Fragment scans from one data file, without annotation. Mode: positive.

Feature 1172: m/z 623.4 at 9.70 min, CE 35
m/z | Relative [%]
606.4 | 100
605.7 | 86
495.1 | 41
344.2 | 34
434.9 | 28
307.1 | 21
431.3 | 17
332.2 | 16
614.2 | 12
263.1 | 11
326.2 | 11
350.1 | 10
235.2 | 9
403.4 | 8
343.6 | 6
257.2 | 6
274.3 | 6
361.4 | 6
321.3 | 6
553.3 | 6
558.5 | 5
420.2 | 5

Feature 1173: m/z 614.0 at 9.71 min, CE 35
m/z | Relative [%]
486.4 | 100
604.7 | 54
596.3 | 34
358.1 | 30
551.9 | 28
357.1 | 27
485.4 | 25
605.5 | 18
356.1 | 18
543.6 | 17
597.1 | 14
428.9 | 12
545.1 | 11
355.1 | 10
595.3 | 9
505.1 | 9
437.1 | 8
551.3 | 8
500.6 | 8
504.1 | 7
549.7 | 7
536.2 | 7

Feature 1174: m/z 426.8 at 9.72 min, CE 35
m/z | Relative [%]
240.9 | 100
345.0 | 76
214.8 | 67
298.9 | 65
296.9 | 26
297.9 | 22
242.0 | 21
409.1 | 20
232.6 | 20
359.0 | 19
308.1 | 17
353.0 | 17
258.8 | 17
316.6 | 16
362.7 | 15
307.2 | 14
405.9 | 14
417.4 | 12
300.0 | 12
418.3 | 12
408.2 | 10
309.1 | 10

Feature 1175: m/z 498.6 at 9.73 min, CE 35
m/z | Relative [%]
490.1 | 100
489.2 | 87
435.0 | 38
388.8 | 30
480.4 | 30
370.8 | 26
481.1 | 20
372.0 | 19
370.1 | 19
349.1 | 19
386.4 | 18
454.3 | 18
436.1 | 17
483.4 | 16
438.1 | 15
499.0 | 15
313.0 | 14
389.8 | 14
423.8 | 13
455.2 | 11
388.0 | 11
429.7 | 11

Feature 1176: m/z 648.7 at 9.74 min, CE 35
m/z | Relative [%]
630.5 | 100
636.5 | 35
567.8 | 26
639.6 | 10
639.0 | 9
584.2 | 8
324.0 | 8
411.2 | 8
631.4 | 7
557.0 | 7
521.0 | 7
632.3 | 5
555.8 | 5
480.3 | 4

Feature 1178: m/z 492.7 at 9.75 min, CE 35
m/z | Relative [%]
364.1 | 100
307.1 | 42
474.2 | 38
365.1 | 31
428.2 | 28
475.1 | 28
345.1 | 22
419.0 | 18
420.1 | 16
492.8 | 16
344.3 | 14
418.1 | 14
484.2 | 14
464.9 | 12
378.3 | 12
362.8 | 12
483.1 | 12
452.2 | 10
435.4 | 10
463.9 | 10
426.1 | 10
379.5 | 9

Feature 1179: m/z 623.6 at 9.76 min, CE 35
m/z | Relative [%]
606.5 | 100
605.5 | 51
495.0 | 31
344.2 | 27
434.9 | 22
307.0 | 15
332.1 | 15
431.3 | 14
263.0 | 9
614.3 | 8
350.1 | 8
403.2 | 8
326.3 | 7
235.1 | 6
361.3 | 5
257.2 | 4
274.2 | 4

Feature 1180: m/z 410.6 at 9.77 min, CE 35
m/z | Relative [%]
295.3 | 100
393.2 | 59
392.2 | 52
351.6 | 51
401.0 | 49
294.1 | 39
408.9 | 39
402.1 | 26
282.5 | 25
391.0 | 22
207.9 | 21
224.8 | 19
399.7 | 19
347.3 | 18
281.5 | 18
403.8 | 17
367.0 | 17
365.3 | 16
368.9 | 15
369.7 | 14
226.1 | 13
346.1 | 13

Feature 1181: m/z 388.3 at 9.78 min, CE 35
m/z | Relative [%]
329.1 | 100
387.9 | 98
359.8 | 94
257.9 | 74
360.9 | 70
277.8 | 69
379.0 | 60
315.0 | 57
343.9 | 57
342.9 | 54
370.0 | 52
324.9 | 51
259.9 | 46
345.0 | 45
377.7 | 44
371.0 | 43
332.9 | 43
314.0 | 39
243.2 | 36
278.7 | 32
260.9 | 32
311.9 | 30

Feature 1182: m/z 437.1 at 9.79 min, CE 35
m/z | Relative [%]
345.1 | 100
309.0 | 16

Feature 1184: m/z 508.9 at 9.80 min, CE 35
m/z | Relative [%]
499.7 | 100
344.9 | 70
381.0 | 69
490.9 | 59
214.9 | 44
359.0 | 27
434.9 | 26
448.4 | 22
500.5 | 22
444.8 | 21
398.1 | 20
464.6 | 18
508.9 | 16
489.6 | 16
398.9 | 16
463.9 | 15
341.0 | 14
445.6 | 14
386.4 | 11
346.1 | 11
260.7 | 11
416.7 | 11

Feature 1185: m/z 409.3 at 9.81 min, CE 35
m/z | Relative [%]
294.1 | 100
351.8 | 37
391.4 | 29
399.8 | 22
392.3 | 13
146.9 | 11
367.8 | 10
346.2 | 9
318.8 | 8
276.3 | 6
281.0 | 6
365.1 | 6
352.8 | 5
316.9 | 5
400.9 | 4
207.8 | 4
241.6 | 4
320.3 | 4
337.7 | 4

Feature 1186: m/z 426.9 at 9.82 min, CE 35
m/z | Relative [%]
345.1 | 100
214.7 | 97
298.9 | 64
240.9 | 60
232.7 | 31
409.1 | 31
242.0 | 24
359.0 | 24
296.8 | 24
316.7 | 20
307.0 | 20
298.2 | 18
300.0 | 14
308.1 | 13
410.1 | 12
418.0 | 12
363.1 | 12
382.8 | 11
353.1 | 10
416.9 | 10
408.3 | 9
427.0 | 8

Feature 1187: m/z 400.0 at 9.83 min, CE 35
m/z | Relative [%]
214.8 | 100
232.7 | 33
390.6 | 19
382.3 | 14
272.1 | 14
326.0 | 12
399.9 | 10
297.0 | 9
384.5 | 9
381.1 | 8
226.9 | 7
357.0 | 7
389.6 | 7
373.0 | 7
343.8 | 6
249.9 | 6
356.1 | 6
339.1 | 6
325.3 | 6
379.5 | 6
342.5 | 6
272.9 | 5

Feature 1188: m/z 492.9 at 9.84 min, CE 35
m/z | Relative [%]
307.2 | 100
483.5 | 73
365.2 | 61
474.4 | 55
484.3 | 47
419.1 | 40
493.0 | 40
363.0 | 39
448.2 | 37
345.1 | 37
475.1 | 35
428.3 | 35
472.7 | 32
477.4 | 25
425.1 | 24
429.3 | 23
418.3 | 23
435.4 | 23
469.8 | 21
436.7 | 20
422.0 | 20
433.1 | 17

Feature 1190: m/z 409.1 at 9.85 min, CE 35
m/z | Relative [%]
351.8 | 100
294.3 | 89
399.6 | 36
391.2 | 30
364.0 | 19
392.0 | 18
409.2 | 15
346.1 | 15
381.0 | 14
316.9 | 14
349.1 | 13
345.2 | 12
280.9 | 12
318.5 | 12
335.1 | 12
367.0 | 11
365.0 | 11
223.9 | 11
338.7 | 11
298.7 | 11
367.8 | 10
400.6 | 10

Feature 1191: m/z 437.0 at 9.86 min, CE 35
m/z | Relative [%]
345.0 | 100
308.9 | 18

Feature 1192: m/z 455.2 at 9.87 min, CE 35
m/z | Relative [%]
269.8 | 100
287.6 | 21
243.0 | 13
270.9 | 10
327.0 | 6
446.7 | 6
454.9 | 5
410.2 | 5
437.9 | 4
344.6 | 4
328.1 | 4

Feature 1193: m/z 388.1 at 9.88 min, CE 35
m/z | Relative [%]
258.0 | 100
260.0 | 99
360.9 | 98
387.8 | 96
260.9 | 84
359.9 | 83
333.0 | 80
370.0 | 77
361.7 | 60
343.0 | 58
243.1 | 56
378.2 | 54
277.9 | 54
328.0 | 52
314.0 | 50
325.3 | 49
378.9 | 49
259.0 | 49
344.1 | 48
324.3 | 47
346.0 | 42
323.2 | 35

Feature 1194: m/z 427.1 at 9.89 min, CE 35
m/z | Relative [%]
345.0 | 100
214.8 | 80
298.9 | 63
409.1 | 27
232.6 | 26
359.0 | 23
242.0 | 23
296.9 | 21
240.9 | 20
299.9 | 19
353.0 | 16
316.7 | 16
406.9 | 14
309.0 | 14
417.3 | 13
261.0 | 13
307.0 | 13
364.1 | 12
408.1 | 11
426.8 | 10
313.1 | 9
418.3 | 9

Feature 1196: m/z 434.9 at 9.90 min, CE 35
m/z | Relative [%]
307.0 | 100

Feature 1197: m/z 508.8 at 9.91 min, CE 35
m/z | Relative [%]
345.1 | 100
499.6 | 95
381.1 | 90
491.1 | 65
214.8 | 55
398.9 | 34
490.2 | 31
446.4 | 29
435.0 | 28
444.8 | 25
500.5 | 22
296.9 | 20
380.4 | 20
508.8 | 20
359.1 | 19
465.2 | 19
451.5 | 18
345.8 | 15
433.8 | 15
395.3 | 14
448.2 | 14
324.0 | 13

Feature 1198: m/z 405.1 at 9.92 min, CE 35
m/z | Relative [%]
345.0 | 100
387.1 | 50
405.0 | 48
361.1 | 48
386.3 | 45
289.0 | 40
395.4 | 40
380.9 | 26
349.1 | 24
331.0 | 23
388.1 | 23
362.9 | 23
351.8 | 21
360.0 | 21
366.8 | 20
394.6 | 20
376.8 | 19
341.6 | 19
346.9 | 19
229.0 | 16
378.8 | 15
296.3 | 15

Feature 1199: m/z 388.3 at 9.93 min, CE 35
m/z | Relative [%]
370.0 | 100
361.0 | 91
257.9 | 89
324.9 | 78
277.6 | 77
371.1 | 70
359.8 | 68
346.0 | 62
328.9 | 61
261.0 | 59
332.8 | 56
344.0 | 53
243.0 | 46
302.9 | 46
259.9 | 43
378.9 | 41
342.5 | 37
314.1 | 35
275.8 | 34
344.9 | 34
315.9 | 33
334.3 | 29

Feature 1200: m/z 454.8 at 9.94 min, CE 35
m/z | Relative [%]
269.8 | 100
345.0 | 25
242.9 | 19
287.9 | 12
390.9 | 9
454.8 | 9
436.5 | 7
326.9 | 7
260.7 | 6
287.2 | 6
398.7 | 4

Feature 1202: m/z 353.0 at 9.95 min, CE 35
m/z | Relative [%]
289.0 | 100
314.8 | 70
296.8 | 67
224.8 | 63
226.9 | 37
347.1 | 35
229.0 | 32
282.2 | 31
243.1 | 31
244.5 | 28
309.4 | 26
201.9 | 21
335.1 | 19
225.9 | 18
263.1 | 17
279.0 | 17
352.8 | 16
296.0 | 15
171.7 | 14
219.0 | 14
324.7 | 14
313.8 | 14

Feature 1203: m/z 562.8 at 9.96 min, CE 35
m/z | Relative [%]
554.1 | 100
553.4 | 85
554.7 | 56
545.7 | 26
544.7 | 23
435.0 | 16
502.0 | 9
435.8 | 8
498.8 | 7
452.8 | 6
498.0 | 6
501.3 | 5
434.2 | 5
521.1 | 5
490.0 | 5
490.9 | 5
487.9 | 4

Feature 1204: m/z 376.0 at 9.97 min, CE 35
m/z | Relative [%]
369.6 | 100
307.9 | 86
366.7 | 69
312.0 | 67
307.0 | 57
301.3 | 57
349.3 | 55
311.2 | 49
313.1 | 47
332.0 | 46
318.1 | 45
315.2 | 44
357.3 | 43
333.0 | 41
358.2 | 36
375.8 | 35
361.2 | 34
302.1 | 34
363.3 | 33
367.5 | 31
348.2 | 30
334.0 | 29

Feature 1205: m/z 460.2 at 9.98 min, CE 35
m/z | Relative [%]
442.5 | 100
451.0 | 80
345.8 | 73
432.8 | 70
402.3 | 70
405.0 | 63
396.1 | 55
344.8 | 53
416.0 | 50
392.0 | 47
443.3 | 47
393.0 | 46
385.9 | 44
329.2 | 40
367.1 | 40
414.9 | 39
399.9 | 39
422.5 | 38
417.9 | 37
275.0 | 36
419.6 | 36
383.7 | 36

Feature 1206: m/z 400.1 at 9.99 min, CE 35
m/z | Relative [%]
214.8 | 100
232.7 | 31
325.7 | 20
382.0 | 15
390.1 | 13
391.2 | 12
399.8 | 12
271.9 | 9
271.1 | 8
372.7 | 8
288.9 | 7
383.2 | 7
343.8 | 6
290.8 | 6
371.5 | 6
342.7 | 6
381.3 | 6
384.2 | 6
336.0 | 5
297.0 | 5
227.0 | 5
289.8 | 5

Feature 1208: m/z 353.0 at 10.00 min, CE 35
m/z | Relative [%]
297.0 | 100
224.8 | 93
315.0 | 75
288.9 | 71
309.0 | 54
227.0 | 50
334.8 | 42
244.7 | 38
242.9 | 33
353.1 | 30
225.9 | 27
347.3 | 25
313.8 | 22
269.1 | 19
342.9 | 18
229.1 | 18
243.8 | 16
215.9 | 16
296.3 | 15
282.1 | 15
262.9 | 13
201.9 | 13

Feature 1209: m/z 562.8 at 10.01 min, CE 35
m/z | Relative [%]
553.8 | 100
554.6 | 57
545.7 | 18
544.8 | 16
435.3 | 12
501.7 | 8
498.7 | 7
452.9 | 5
490.2 | 5
489.1 | 4

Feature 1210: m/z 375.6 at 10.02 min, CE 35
m/z | Relative [%]
306.9 | 100
310.9 | 96
224.0 | 22
270.0 | 18
249.0 | 18
330.0 | 15
328.8 | 15
241.8 | 15
283.0 | 13
240.1 | 11
311.9 | 10
308.0 | 10
346.9 | 9
246.9 | 8
300.9 | 7
358.0 | 7
357.0 | 6
255.7 | 6
238.0 | 6
330.9 | 6
315.0 | 5
316.9 | 5

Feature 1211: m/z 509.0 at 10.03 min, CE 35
m/z | Relative [%]
499.7 | 100
345.1 | 95
381.0 | 57
500.5 | 51
214.8 | 50
444.9 | 37
491.6 | 32
490.6 | 30
398.8 | 28
435.1 | 25
464.3 | 24
508.7 | 23
296.8 | 22
438.5 | 16
358.9 | 16
381.9 | 16
394.9 | 12
422.0 | 11
468.4 | 11
452.9 | 11
419.1 | 11
441.2 | 10

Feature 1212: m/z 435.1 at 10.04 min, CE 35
m/z | Relative [%]
307.0 | 100

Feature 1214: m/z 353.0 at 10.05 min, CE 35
m/z | Relative [%]
289.0 | 100
224.7 | 74
296.8 | 72
314.8 | 52
226.0 | 34
244.7 | 32
226.8 | 29
347.4 | 26
242.7 | 26
334.8 | 25
309.0 | 24
343.2 | 20
282.2 | 19
201.9 | 17
197.9 | 15
312.1 | 15
324.7 | 15
344.1 | 14
277.0 | 13
231.1 | 13
216.1 | 12
352.7 | 12

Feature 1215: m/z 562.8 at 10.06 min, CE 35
m/z | Relative [%]
553.8 | 100
554.7 | 64
545.2 | 21
435.0 | 13
553.2 | 13
546.0 | 9
490.3 | 7
501.9 | 5
544.2 | 5
480.6 | 4

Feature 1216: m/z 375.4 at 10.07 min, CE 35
m/z | Relative [%]
306.9 | 100
311.0 | 96
223.9 | 32
330.0 | 19
328.7 | 17
270.0 | 15
241.9 | 15
248.9 | 14
346.7 | 13
240.0 | 11
283.0 | 11
308.1 | 8
301.0 | 7
366.1 | 7
285.2 | 7
256.0 | 6
331.0 | 6
347.9 | 5
264.9 | 5
237.9 | 5
357.5 | 5
194.0 | 4

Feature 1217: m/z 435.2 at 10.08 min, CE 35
m/z | Relative [%]
307.1 | 100

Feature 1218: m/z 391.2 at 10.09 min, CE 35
m/z | Relative [%]
273.1 | 100
299.0 | 91
327.0 | 80
366.7 | 61
307.1 | 57
346.0 | 51
317.0 | 39
381.9 | 39
331.0 | 35
390.9 | 32
239.8 | 31
373.1 | 30
290.9 | 28
362.6 | 28
348.9 | 27
258.1 | 26
376.4 | 23
380.6 | 22
271.3 | 21
353.9 | 20
372.5 | 17
336.0 | 17

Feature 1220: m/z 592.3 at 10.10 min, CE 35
m/z | Relative [%]
574.4 | 100
408.2 | 57
583.1 | 31
321.2 | 27
428.2 | 22
355.3 | 22
410.2 | 16
234.1 | 14
521.3 | 13
446.3 | 12
390.3 | 12
373.3 | 9
341.2 | 8
393.3 | 7
372.3 | 6
315.1 | 6
411.2 | 6
216.1 | 6
272.2 | 5
383.3 | 5
418.3 | 5
337.1 | 5

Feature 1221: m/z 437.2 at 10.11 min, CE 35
m/z | Relative [%]
344.9 | 100
309.0 | 20
418.9 | 4

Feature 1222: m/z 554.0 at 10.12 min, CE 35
m/z | Relative [%]
544.7 | 100
535.8 | 49
545.6 | 49
490.1 | 41
413.3 | 38
426.1 | 23
438.4 | 15
496.1 | 14
493.4 | 14
489.0 | 14
536.6 | 13
413.9 | 12
404.1 | 12
463.9 | 11
340.3 | 11
480.1 | 10
513.8 | 10
427.1 | 10
510.0 | 10
405.0 | 10
227.2 | 8
380.4 | 8

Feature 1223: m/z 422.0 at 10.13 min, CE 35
m/z | Relative [%]
413.0 | 100
307.1 | 59
331.0 | 55
404.1 | 30
210.1 | 29
412.4 | 20
392.7 | 19
294.9 | 16
332.0 | 15
403.1 | 15
421.9 | 15
347.1 | 15
348.0 | 14
329.0 | 12
377.1 | 11
313.1 | 11
358.1 | 11
345.8 | 11
306.5 | 11
406.6 | 11
205.1 | 11
378.0 | 11

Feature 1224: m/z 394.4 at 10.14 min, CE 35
m/z | Relative [%]
377.1 | 100
394.1 | 81
375.9 | 76
353.0 | 75
385.0 | 71
303.9 | 69
351.2 | 68
350.1 | 68
243.9 | 59
351.9 | 58
309.2 | 53
367.0 | 52
385.9 | 51
349.0 | 51
320.1 | 49
286.1 | 44
257.3 | 43
337.0 | 41
261.5 | 41
331.0 | 38
267.1 | 38
209.0 | 37

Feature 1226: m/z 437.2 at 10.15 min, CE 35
m/z | Relative [%]
345.0 | 100
309.1 | 25
391.9 | 10

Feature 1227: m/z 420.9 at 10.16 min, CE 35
m/z | Relative [%]
330.9 | 100
307.0 | 68
411.5 | 58
420.8 | 56
403.0 | 44
402.1 | 43
346.1 | 32
345.0 | 31
393.0 | 29
328.9 | 29
364.9 | 29
346.9 | 29
348.5 | 28
284.1 | 27
377.1 | 25
361.1 | 24
360.0 | 20
353.3 | 20
356.9 | 19
334.2 | 18
392.4 | 18
418.8 | 17

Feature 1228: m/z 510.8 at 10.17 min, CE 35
m/z | Relative [%]
501.6 | 100
502.4 | 27
453.0 | 26
493.1 | 19
395.3 | 18
317.3 | 15
345.0 | 10
204.2 | 8
383.0 | 8
307.0 | 8
446.9 | 7
492.1 | 6
445.0 | 6
444.4 | 4
510.7 | 4
493.9 | 4

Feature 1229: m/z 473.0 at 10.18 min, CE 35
m/z | Relative [%]
345.0 | 100
464.1 | 28
306.9 | 22
323.0 | 16
472.8 | 12
460.9 | 12
454.6 | 11
428.9 | 10
362.9 | 9
399.0 | 8
455.5 | 8
403.8 | 8
428.1 | 7
287.7 | 7
413.1 | 7
346.0 | 7
462.4 | 7
456.2 | 6
408.9 | 5
175.0 | 5
405.2 | 5
359.0 | 5

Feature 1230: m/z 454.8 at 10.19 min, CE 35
m/z | Relative [%]
269.9 | 100
287.8 | 11
345.0 | 10
242.9 | 9
390.9 | 6
287.1 | 5

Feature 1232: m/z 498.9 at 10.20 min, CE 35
m/z | Relative [%]
489.7 | 100
371.0 | 15
388.9 | 10
481.2 | 9
480.4 | 8
453.8 | 6
349.1 | 6
454.9 | 6
425.1 | 6
490.7 | 6
436.1 | 5
439.6 | 5
434.6 | 5
441.8 | 5
390.1 | 4
460.5 | 4
499.1 | 4

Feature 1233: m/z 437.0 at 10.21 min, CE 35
m/z | Relative [%]
345.1 | 100
309.1 | 20

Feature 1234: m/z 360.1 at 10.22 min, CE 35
m/z | Relative [%]
316.0 | 100
359.9 | 99
342.1 | 38
343.0 | 34
295.9 | 33
351.0 | 32
304.0 | 31
316.9 | 26
304.9 | 24
232.7 | 22
299.9 | 21
301.9 | 20
250.8 | 20
318.1 | 19
230.0 | 19
232.0 | 19
290.5 | 19
332.9 | 19
214.9 | 18
288.0 | 16
333.8 | 15
242.9 | 15

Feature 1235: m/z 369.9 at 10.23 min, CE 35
m/z | Relative [%]
307.0 | 100
351.8 | 89
363.4 | 66
242.9 | 20
313.0 | 17
241.8 | 13
312.0 | 13
300.4 | 11
129.1 | 11
314.0 | 10
326.0 | 10
314.9 | 10
370.1 | 10
327.2 | 9
295.2 | 9
331.1 | 8
298.9 | 7
352.8 | 7
227.2 | 7
260.9 | 7
360.7 | 7
296.0 | 6

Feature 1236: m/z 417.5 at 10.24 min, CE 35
m/z | Relative [%]
343.0 | 100
353.9 | 83
232.0 | 81
175.0 | 49
249.6 | 48
400.3 | 44
399.1 | 41
388.9 | 40
289.0 | 36
356.9 | 30
408.6 | 29
176.1 | 27
407.5 | 24
358.0 | 24
346.3 | 23
345.1 | 21
348.9 | 21
255.1 | 20
290.0 | 20
397.0 | 20
359.0 | 18
374.0 | 17

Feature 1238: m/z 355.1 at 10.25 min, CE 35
m/z | Relative [%]
167.9 | 100
226.9 | 39
285.0 | 24
185.8 | 24
228.0 | 17
244.7 | 15
354.7 | 14
296.9 | 9
337.0 | 9
267.0 | 8
245.8 | 7
314.0 | 5
182.0 | 5
149.8 | 4

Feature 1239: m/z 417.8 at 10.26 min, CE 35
m/z | Relative [%]
342.9 | 100
175.0 | 69
408.8 | 60
400.2 | 55
231.9 | 42
399.2 | 41
353.9 | 40
406.2 | 37
289.0 | 36
357.9 | 35
400.9 | 32
357.0 | 29
373.1 | 28
346.8 | 28
249.7 | 28
406.9 | 26
202.9 | 24
355.2 | 24
361.1 | 23
290.2 | 22
345.8 | 22
341.3 | 21

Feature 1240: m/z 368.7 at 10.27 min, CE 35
m/z | Relative [%]
351.9 | 100
200.9 | 60
351.1 | 51
350.2 | 51
240.9 | 49
218.8 | 46
311.0 | 44
369.0 | 42
360.0 | 39
295.2 | 39
312.9 | 34
300.1 | 33
341.0 | 33
325.3 | 33
307.9 | 30
241.7 | 26
311.9 | 23
297.1 | 22
182.9 | 22
242.8 | 22
309.0 | 21
281.1 | 21

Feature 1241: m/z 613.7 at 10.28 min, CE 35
m/z | Relative [%]
486.4 | 100
596.3 | 80
485.3 | 62
358.1 | 54
551.6 | 51
604.3 | 47
357.1 | 47
356.2 | 40
595.4 | 35
307.0 | 30
605.0 | 30
597.0 | 27
545.1 | 20
538.9 | 18
436.9 | 17
553.0 | 16
355.2 | 15
504.9 | 14
521.0 | 14
549.4 | 13
504.0 | 13
462.9 | 11

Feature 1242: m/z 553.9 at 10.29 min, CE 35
m/z | Relative [%]
544.9 | 100
545.6 | 71
413.5 | 57
535.9 | 40
425.8 | 31
490.4 | 28
404.3 | 27
495.7 | 22
536.8 | 20
542.3 | 20
544.3 | 18
554.0 | 18
509.2 | 16
355.4 | 16
493.6 | 12
405.0 | 10
463.8 | 10
512.9 | 9
449.2 | 9
538.4 | 9
438.5 | 8
427.0 | 8
